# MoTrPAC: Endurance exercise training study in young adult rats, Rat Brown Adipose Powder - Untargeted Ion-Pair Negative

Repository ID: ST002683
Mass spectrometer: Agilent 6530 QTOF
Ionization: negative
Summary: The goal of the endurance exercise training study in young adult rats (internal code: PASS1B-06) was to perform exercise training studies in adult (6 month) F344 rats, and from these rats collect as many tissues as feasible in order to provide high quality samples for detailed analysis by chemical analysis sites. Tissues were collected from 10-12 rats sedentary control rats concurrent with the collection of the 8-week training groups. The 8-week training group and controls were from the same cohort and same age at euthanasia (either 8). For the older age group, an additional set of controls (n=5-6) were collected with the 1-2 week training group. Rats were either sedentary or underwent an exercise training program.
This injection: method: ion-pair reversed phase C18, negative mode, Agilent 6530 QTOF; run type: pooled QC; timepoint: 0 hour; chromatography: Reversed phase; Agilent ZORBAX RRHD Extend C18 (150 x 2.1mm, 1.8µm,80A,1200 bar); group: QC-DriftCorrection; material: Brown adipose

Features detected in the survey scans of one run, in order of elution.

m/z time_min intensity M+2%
381.008 6.67 7.0e3 -
438.993 6.67 6.1e3 -
417.010 6.67 3.5e3 -
305.022 6.67 2.9e3 -
480.983 6.67 2.9e3 -
100.934 6.67 2.6e3 -
397.079 6.69 4.0e3 -
514.982 6.69 2.9e3 -
350.978 6.70 1.1e4 -
421.069 6.70 8.4e3 -
484.959 6.70 7.6e3 -
290.965 6.70 7.1e3 -
274.991 6.70 6.1e3 -
647.014 6.70 5.8e3 -
550.994 6.70 5.6e3 -
283.020 6.70 4.9e3 -
335.013 6.70 4.8e3 -
432.982 6.70 4.7e3 -
907.040 6.70 4.5e3 -
478.946 6.70 4.1e3 -
841.005 6.70 4.0e3 -
1038.950 6.70 4.0e3 -
485.010 6.70 3.6e3 -
662.984 6.70 2.8e3 -
560.948 6.70 2.7e3 -
471.000 6.70 2.6e3 -
932.967 6.70 2.4e3 -
447.005 6.70 2.4e3 -
403.036 6.70 2.3e3 -
308.929 6.70 2.2e3 -
1126.964 6.70 2.2e3 -
268.978 6.72 9.7e3 -
819.027 6.72 8.7e3 -
713.046 6.72 5.1e3 -
656.973 6.72 4.7e3 -
641.002 6.72 4.5e3 -
885.061 6.72 4.3e3 -
437.057 6.72 4.1e3 -
834.995 6.72 3.9e3 -
844.955 6.72 3.9e3 -
813.012 6.72 3.5e3 -
420.923 6.72 3.1e3 -
1104.984 6.72 3.0e3 -
672.941 6.72 2.8e3 -
850.970 6.72 2.4e3 -
828.988 6.74 7.2e3 25
985.023 6.74 7.1e3 -
1185.035 6.74 6.7e3 -
574.964 6.74 5.5e3 -
288.943 6.74 4.6e3 -
1007.008 6.74 4.5e3 -
1022.983 6.74 4.4e3 -
1079.055 6.74 3.9e3 -
940.973 6.74 3.9e3 -
650.959 6.74 3.8e3 -
178.884 6.74 3.4e3 -
592.937 6.74 3.3e3 -
363.034 6.74 3.2e3 -
469.901 6.74 2.9e3 -
668.929 6.74 2.5e3 -
466.905 6.74 2.3e3 -
398.940 6.75 1.1e4 -
570.953 6.75 1.1e4 43
1075.037 6.75 1.1e4 16
634.992 6.75 1.0e4 -
918.992 6.75 1.0e4 20
286.948 6.75 9.6e3 -
742.966 6.75 9.3e3 -
1108.977 6.75 8.2e3 56
914.979 6.75 8.2e3 -
250.973 6.75 7.5e3 -
1179.018 6.75 7.4e3 20
470.900 6.75 5.8e3 -
744.967 6.75 5.2e3 -
822.970 6.75 5.2e3 -
936.964 6.75 5.1e3 -
400.937 6.75 5.1e3 -
1130.959 6.75 5.0e3 -
1016.967 6.75 4.9e3 -
341.012 6.75 4.3e3 -
468.900 6.75 4.1e3 -
1188.980 6.75 4.0e3 -
1163.052 6.75 3.8e3 -
1194.995 6.75 3.8e3 76
458.961 6.75 3.8e3 -
467.901 6.75 3.5e3 -
1083.986 6.75 3.3e3 -
666.058 6.75 3.1e3 -
640.913 6.75 2.9e3 -
1157.035 6.75 2.8e3 -
570.281 6.75 2.6e3 -
642.916 6.75 2.4e3 -
496.915 6.75 2.4e3 -
534.187 6.75 2.3e3 -
768.959 6.75 2.2e3 -
1034.944 6.75 2.2e3 85
386.985 6.77 1.1e4 -
746.978 6.77 8.3e3 -
1112.986 6.77 7.8e3 25
925.006 6.77 7.8e3 -
328.996 6.77 7.3e3 -
752.993 6.77 5.1e3 -
380.977 6.77 4.5e3 -
472.902 6.77 3.3e3 -
764.950 6.77 3.0e3 -
1119.000 6.77 2.5e3 -
502.988 6.80 6.5e3 -
482.102 6.80 3.5e3 -
504.984 6.80 3.3e3 -
679.007 6.80 3.1e3 -
580.982 6.80 2.5e3 -
491.032 6.82 1.2e4 -
373.023 6.82 9.9e3 -
435.021 6.82 9.3e3 -
332.970 6.82 7.6e3 -
379.039 6.82 6.9e3 -
395.004 6.82 6.1e3 -
506.997 6.82 5.9e3 -
611.045 6.82 3.8e3 -
319.018 6.82 3.4e3 -
513.015 6.82 3.2e3 -
455.020 6.85 2.4e3 -
673.983 6.87 5.8e3 -
994.981 6.87 5.7e3 47
1169.971 6.87 4.1e3 -
481.016 6.87 3.6e3 -
840.960 6.87 3.6e3 74
1159.019 6.87 3.2e3 -
942.932 6.87 3.1e3 -
845.972 6.87 2.9e3 -
1171.972 6.87 2.7e3 -
362.941 6.87 2.7e3 -
1017.964 6.87 2.5e3 -
143.024 6.89 8.8e3 -
1152.003 6.89 7.9e3 32
128.015 6.89 6.6e3 -
936.048 6.89 5.6e3 -
409.919 6.89 4.8e3 -
1130.021 6.89 4.7e3 40
567.019 6.89 4.5e3 -
904.987 6.89 4.4e3 -
738.924 6.89 4.1e3 74
177.006 6.89 4.0e3 -
734.943 6.89 3.9e3 -
895.029 6.89 3.5e3 -
1114.059 6.89 3.5e3 -
1019.964 6.89 3.0e3 -
1159.605 6.89 2.9e3 -
433.888 6.89 2.6e3 -
1191.951 6.89 2.6e3 -
178.815 6.89 2.6e3 -
210.056 6.89 2.5e3 -
1182.084 6.89 2.4e3 -
997.986 6.90 1.0e4 61
288.020 6.90 8.9e3 -
942.074 6.90 8.3e3 -
254.038 6.90 7.4e3 -
748.964 6.90 6.7e3 -
665.969 6.90 5.1e3 -
159.982 6.90 4.7e3 -
228.063 6.90 4.5e3 -
737.923 6.90 3.4e3 -
260.047 6.90 3.3e3 -
431.891 6.90 3.1e3 -
1056.000 6.90 3.0e3 -
520.012 6.90 2.9e3 -
736.931 6.90 2.8e3 -
508.019 6.90 2.7e3 -
1133.582 6.90 2.3e3 -
361.938 6.92 1.2e4 -
1062.014 6.92 9.6e3 28
1001.994 6.92 9.1e3 29
754.980 6.92 8.3e3 -
986.031 6.92 8.2e3 37
498.023 6.92 8.2e3 -
190.990 6.92 6.9e3 -
1059.009 6.92 6.9e3 34
629.015 6.92 6.9e3 -
1158.018 6.92 6.0e3 -
690.952 6.92 5.5e3 -
1173.981 6.92 5.3e3 33
59.005 6.92 5.0e3 -
1083.991 6.92 4.7e3 -
441.932 6.92 4.6e3 -
802.037 6.92 4.2e3 -
770.945 6.92 3.3e3 -
1095.947 6.92 3.2e3 -
692.948 6.92 3.2e3 -
358.933 6.92 2.9e3 -
1008.007 6.92 2.8e3 -
410.998 6.92 2.5e3 -
1160.009 6.92 2.4e3 -
390.992 6.94 1.1e4 -
338.012 6.94 9.9e3 -
427.916 6.94 7.4e3 -
343.976 6.94 6.4e3 -
61.979 6.94 6.2e3 -
678.997 6.94 6.2e3 -
363.934 6.94 5.8e3 -
1077.981 6.94 4.8e3 -
383.918 6.94 4.4e3 -
587.994 6.94 4.3e3 -
79.946 6.94 3.5e3 -
497.978 6.94 3.4e3 -
1195.959 6.94 3.3e3 -
850.983 6.94 3.3e3 -
1099.958 6.94 3.2e3 -
1023.974 6.94 3.2e3 -
1074.974 6.94 2.6e3 -
301.003 6.94 2.4e3 -
1121.934 6.94 2.2e3 -
78.960 6.99 8.2e3 -
253.010 6.99 4.9e3 -
304.982 6.99 4.2e3 -
310.102 6.99 3.9e3 -
198.919 6.99 2.8e3 -
290.960 7.00 5.4e3 -
110.986 7.00 4.6e3 -
296.974 7.00 4.1e3 -
274.992 7.00 3.7e3 -
365.002 7.00 3.6e3 -
255.984 7.00 3.5e3 -
446.099 7.00 3.3e3 -
454.964 7.00 3.2e3 -
399.979 7.00 2.4e3 -
350.978 7.02 5.7e3 -
259.023 7.02 4.8e3 -
372.961 7.02 4.6e3 -
350.107 7.02 3.4e3 -
96.970 7.04 7.6e3 -
368.154 7.04 2.7e3 -
328.998 7.04 2.5e3 -
305.023 7.05 5.3e3 -
276.942 7.05 5.3e3 -
514.983 7.05 3.8e3 -
346.297 7.05 3.8e3 -
472.935 7.05 2.6e3 -
134.895 7.05 2.5e3 -
401.022 7.05 2.4e3 -
223.020 7.05 2.3e3 -
498.983 7.07 5.0e3 -
356.994 7.07 3.7e3 -
282.959 7.07 3.3e3 -
598.957 7.07 2.6e3 -
236.948 7.07 2.4e3 -
394.959 7.07 2.4e3 -
311.015 7.07 2.4e3 -
286.949 7.07 2.2e3 -
520.987 7.07 2.2e3 -
143.992 7.09 4.4e3 -
400.980 7.09 3.5e3 -
268.976 7.09 3.2e3 -
469.029 7.09 2.7e3 -
381.009 7.10 1.2e4 -
340.997 7.10 9.2e3 -
398.982 7.10 7.3e3 -
505.001 7.10 7.1e3 -
316.979 7.10 5.7e3 -
480.986 7.10 5.4e3 -
358.947 7.10 5.2e3 -
387.026 7.10 5.1e3 -
432.980 7.10 4.3e3 -
100.934 7.10 3.7e3 -
440.963 7.10 3.3e3 -
456.995 7.10 3.1e3 -
580.988 7.10 2.9e3 -
434.951 7.10 2.9e3 -
347.012 7.10 2.7e3 -
301.979 7.10 2.3e3 -
343.970 7.10 2.2e3 -
422.999 7.12 1.2e4 -
463.012 7.12 6.1e3 -
132.924 7.12 6.0e3 -
243.028 7.12 4.0e3 -
516.955 7.12 3.9e3 -
115.921 7.12 3.9e3 -
416.982 7.12 3.9e3 -
714.165 7.12 3.8e3 -
219.978 7.12 3.5e3 -
438.988 7.12 3.1e3 -
176.989 7.12 2.9e3 -
556.969 7.12 2.8e3 -
482.981 7.12 2.7e3 -
522.959 7.12 2.5e3 -
117.929 7.12 2.4e3 -
229.012 7.14 4.4e3 -
119.947 7.14 4.0e3 -
318.974 7.14 2.8e3 -
237.951 7.14 2.3e3 -
1086.137 7.15 4.1e3 -
856.098 7.15 3.9e3 -
178.018 7.15 3.6e3 -
906.135 7.15 3.5e3 -
726.040 7.15 3.5e3 -
721.058 7.15 3.2e3 -
783.063 7.15 2.6e3 -
832.100 7.15 2.5e3 -
328.936 7.15 2.4e3 -
892.121 7.17 9.5e3 -
698.079 7.17 9.1e3 -
576.031 7.17 8.7e3 -
774.097 7.17 7.1e3 -
820.090 7.17 4.0e3 -
1024.123 7.17 3.8e3 -
969.186 7.17 3.8e3 -
802.023 7.17 3.0e3 -
778.043 7.17 2.2e3 -
944.117 7.17 2.2e3 -
559.028 7.19 4.4e3 -
655.994 7.19 3.1e3 -
960.594 7.19 2.2e3 -
99.118 7.20 3.2e3 -
60.267 7.20 2.5e3 -
982.152 7.22 9.5e3 -
356.059 7.22 6.5e3 -
408.012 7.22 4.0e3 -
1012.632 7.24 8.5e3 -
578.026 7.24 3.6e3 -
681.077 7.24 2.4e3 -
720.055 7.25 1.1e4 -
319.044 7.25 9.9e3 -
1015.639 7.25 9.5e3 -
638.024 7.25 7.8e3 12
922.131 7.25 5.8e3 -
673.093 7.25 5.8e3 -
603.049 7.25 5.8e3 -
954.615 7.25 5.5e3 -
700.075 7.25 4.2e3 -
1023.621 7.25 3.5e3 -
951.608 7.25 2.9e3 -
793.172 7.25 2.8e3 -
730.089 7.25 2.5e3 -
196.028 7.25 2.5e3 -
718.022 7.25 2.2e3 -
782.061 7.27 9.8e3 -
966.000 7.27 5.9e3 -
1064.628 7.27 5.0e3 -
722.060 7.27 4.3e3 -
726.042 7.27 4.0e3 -
805.989 7.27 3.0e3 -
766.086 7.27 2.8e3 -
800.026 7.27 2.5e3 -
798.028 7.27 2.4e3 -
804.045 7.27 2.4e3 -
842.074 7.27 2.2e3 -
559.530 7.27 2.2e3 -
1108.114 7.29 2.7e3 -
826.106 7.29 2.6e3 -
829.083 7.29 2.2e3 -
1029.115 7.30 2.2e3 -
1007.134 7.32 1.2e4 16
385.040 7.32 3.2e3 -
1023.102 7.32 2.8e3 -
319.954 7.32 2.8e3 -
237.951 7.32 2.7e3 -
407.022 7.34 7.5e3 -
645.097 7.34 6.5e3 -
420.019 7.34 3.9e3 -
404.048 7.35 8.0e3 -
344.026 7.35 4.2e3 -
421.970 7.35 3.5e3 -
222.953 7.35 3.3e3 -
507.976 7.35 2.8e3 -
219.978 7.37 6.9e3 -
426.029 7.37 4.5e3 -
343.997 7.37 2.8e3 -
508.028 7.37 2.4e3 -
358.948 7.38 4.3e3 -
429.011 7.38 3.4e3 -
425.973 7.38 3.1e3 -
328.058 7.38 2.8e3 -
502.014 7.38 2.3e3 -
259.023 7.40 6.0e3 -
580.986 7.40 3.8e3 -
511.014 7.40 2.6e3 -
350.979 7.40 2.6e3 -
501.958 7.40 2.4e3 -
516.957 7.42 4.9e3 -
176.989 7.42 3.9e3 -
119.948 7.42 3.8e3 -
556.971 7.42 3.3e3 -
540.971 7.42 3.0e3 57
334.978 7.42 3.0e3 -
434.951 7.42 3.0e3 -
505.001 7.43 1.0e4 -
340.997 7.43 1.0e4 -
236.972 7.43 8.2e3 -
143.992 7.43 7.2e3 -
440.965 7.43 4.1e3 -
587.003 7.43 4.0e3 -
218.007 7.43 2.7e3 -
343.969 7.43 2.7e3 -
700.117 7.43 2.5e3 -
415.021 7.43 2.4e3 -
518.952 7.43 2.3e3 -
480.987 7.45 6.7e3 -
171.987 7.45 5.8e3 -
100.935 7.45 4.9e3 -
347.013 7.45 3.4e3 -
223.021 7.45 3.3e3 -
